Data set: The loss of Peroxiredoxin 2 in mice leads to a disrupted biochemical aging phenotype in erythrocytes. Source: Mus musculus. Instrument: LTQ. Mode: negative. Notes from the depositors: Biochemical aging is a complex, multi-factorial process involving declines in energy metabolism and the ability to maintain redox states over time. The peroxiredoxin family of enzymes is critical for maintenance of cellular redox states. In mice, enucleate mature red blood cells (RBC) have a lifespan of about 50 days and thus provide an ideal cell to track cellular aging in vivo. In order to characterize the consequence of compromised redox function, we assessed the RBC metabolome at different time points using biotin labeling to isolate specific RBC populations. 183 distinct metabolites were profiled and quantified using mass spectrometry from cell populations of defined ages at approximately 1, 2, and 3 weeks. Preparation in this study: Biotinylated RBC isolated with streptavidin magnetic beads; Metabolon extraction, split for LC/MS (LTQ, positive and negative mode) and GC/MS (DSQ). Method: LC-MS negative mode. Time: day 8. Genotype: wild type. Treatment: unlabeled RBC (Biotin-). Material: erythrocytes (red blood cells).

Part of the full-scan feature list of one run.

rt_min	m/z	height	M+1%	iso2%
0.55	530.8	4.3e4	8	-
0.56	265.0	3.7e5	4	-
0.56	132.1	7.8e4	-	-
0.56	339.0	1.6e4	13	-
0.58	191.0	4.2e4	9	-
0.58	185.0	3.7e4	-	-
0.60	362.8	3.0e4	-	-
0.60	354.1	1.6e4	-	-
0.60	460.6	1.6e4	-	-
0.60	171.1	4.9e4	-	-
0.60	259.0	4.0e4	-	-
0.60	269.0	2.1e4	-	-
0.60	289.1	1.7e4	-	-
0.61	195.0	4.2e5	-	-
0.61	292.8	2.3e5	-	-
0.61	390.6	2.0e5	-	-
0.61	488.5	1.2e5	-	-
0.61	143.0	9.5e4	8	-
0.61	586.4	5.8e4	5	6
0.61	115.1	3.8e4	-	-
0.61	117.1	3.3e4	-	-
0.61	454.6	2.4e4	9	-
0.61	684.2	2.2e4	9	-
0.61	366.8	2.1e4	-	-
0.61	356.9	2.1e4	-	-
0.61	147.1	1.7e4	-	-
0.61	464.7	1.6e4	-	-
0.62	130.1	2.1e4	-	-
0.63	506.0	2.2e4	-	-
0.63	146.1	7.5e4	-	-
0.63	565.1	1.6e4	-	-
0.64	133.1	3.5e5	-	-
0.64	132.2	8.2e4	-	-
0.64	611.1	8.1e4	-	-
0.64	244.0	3.8e4	-	-
0.64	708.7	3.8e4	24	23
0.64	230.0	3.4e4	-	-
0.64	207.0	3.2e4	-	-
0.65	197.1	2.1e4	-	-
0.65	193.7	8.5e4	-	-
0.65	195.8	8.1e4	-	-
0.65	182.0	5.3e4	-	-
0.65	302.8	4.4e4	-	-
0.65	197.9	4.3e4	-	-
0.65	460.5	4.3e4	-	-
0.65	167.9	3.5e4	-	-
0.65	464.4	3.4e4	-	-
0.65	516.8	3.4e4	-	-
0.65	141.0	3.0e4	-	-
0.65	513.4	2.8e4	-	-
0.65	519.2	2.1e4	-	-
0.65	329.9	1.6e4	-	-
0.66	99.2	2.0e5	5	-
0.66	515.4	4.8e4	-	-
0.66	517.4	4.1e4	-	-
0.66	140.2	1.7e4	-	-
0.67	214.9	6.9e4	-	-
0.67	216.9	3.8e4	-	-
0.67	154.9	3.7e4	-	-
0.67	109.1	3.5e4	-	-
0.67	198.9	3.3e4	-	-
0.67	398.6	2.8e4	-	-
0.67	410.6	2.6e4	-	-
0.67	111.0	2.5e4	-	-
0.67	201.0	2.4e4	-	-
0.67	208.9	2.1e4	-	-
0.67	159.0	2.0e4	-	-
0.68	119.1	1.4e5	-	-
0.68	218.9	5.4e4	15	-
0.68	202.8	5.2e4	-	-
0.68	137.0	4.7e4	-	-
0.68	414.7	3.6e4	-	-
0.68	230.9	3.6e4	-	-
0.68	586.3	3.3e4	-	-
0.68	412.5	2.9e4	-	-
0.68	234.9	2.8e4	-	-
0.68	550.6	2.8e4	-	-
0.68	527.6	2.5e4	-	-
0.68	221.1	2.4e4	-	-
0.68	520.0	2.3e4	-	-
0.68	177.0	2.3e4	-	-
0.68	457.8	2.3e4	-	-
0.68	486.6	2.3e4	-	-
0.68	540.8	2.2e4	-	-
0.68	320.6	2.2e4	-	-
0.68	408.6	2.1e4	-	-
0.68	512.8	2.0e4	-	-
0.68	537.0	2.0e4	-	-
0.68	528.6	2.0e4	-	-
0.68	599.6	1.9e4	-	-
0.68	204.9	1.9e4	-	-
0.68	432.6	1.9e4	-	-
0.68	454.6	1.8e4	-	-
0.68	568.4	1.8e4	-	-
0.68	386.6	1.7e4	-	-
0.68	225.0	1.6e4	-	-
0.68	461.6	1.6e4	-	-
0.68	125.1	2.5e5	8	-
0.68	305.2	1.9e5	16	-
0.68	228.8	1.4e5	-	-
